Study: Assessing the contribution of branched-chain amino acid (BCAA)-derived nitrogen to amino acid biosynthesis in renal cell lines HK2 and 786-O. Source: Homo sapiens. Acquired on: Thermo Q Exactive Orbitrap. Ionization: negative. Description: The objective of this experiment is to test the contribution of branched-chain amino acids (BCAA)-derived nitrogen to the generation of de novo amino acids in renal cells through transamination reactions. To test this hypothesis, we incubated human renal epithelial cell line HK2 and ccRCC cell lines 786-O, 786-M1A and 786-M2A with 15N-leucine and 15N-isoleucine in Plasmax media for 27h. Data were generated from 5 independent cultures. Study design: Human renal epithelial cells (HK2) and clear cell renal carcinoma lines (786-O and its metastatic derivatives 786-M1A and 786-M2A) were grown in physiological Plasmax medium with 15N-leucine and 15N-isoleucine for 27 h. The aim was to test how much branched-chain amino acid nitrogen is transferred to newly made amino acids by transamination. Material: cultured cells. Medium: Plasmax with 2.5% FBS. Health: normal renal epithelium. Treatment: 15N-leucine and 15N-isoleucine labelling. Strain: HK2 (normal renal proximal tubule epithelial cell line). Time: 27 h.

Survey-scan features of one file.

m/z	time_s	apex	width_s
212.882	409	5.8e4	24
278.928	410	8.7e4	38
117.019	411	4.3e5	9
319.005	411	4.2e5	29
199.953	411	2.1e5	43
318.009	411	1.2e5	24
96.977	411	1.1e5	18
137.024	411	6.1e4	42
245.042	413	3.0e5	40
178.054	413	1.1e5	63
282.032	414	2.2e5	28
179.055	414	2.0e5	29
406.901	414	2.0e5	33
218.032	414	1.6e5	25
247.060	414	9.4e4	40
126.903	415	1.1e5	40
320.006	415	7.4e4	28
275.934	416	1.8e5	45
108.902	416	1.2e5	43
89.024	418	3.6e5	38
144.969	418	7.3e4	20
255.937	418	6.6e4	35
88.004	419	2.4e5	13
110.899	419	9.6e4	40
162.838	419	5.5e4	10
98.974	420	1.6e5	13
328.924	420	5.7e4	39
131.071	420	5.4e4	9
196.064	421	1.5e5	47
197.957	423	4.6e5	44
89.024	424	3.3e5	22
111.020	425	3.1e5	42
87.008	425	2.6e5	34
96.973	425	1.4e5	17
96.960	425	1.1e5	5
99.008	425	6.5e4	47
125.946	425	5.2e4	14
112.985	427	4.1e5	24
140.975	427	1.8e5	28
142.972	427	1.8e5	24
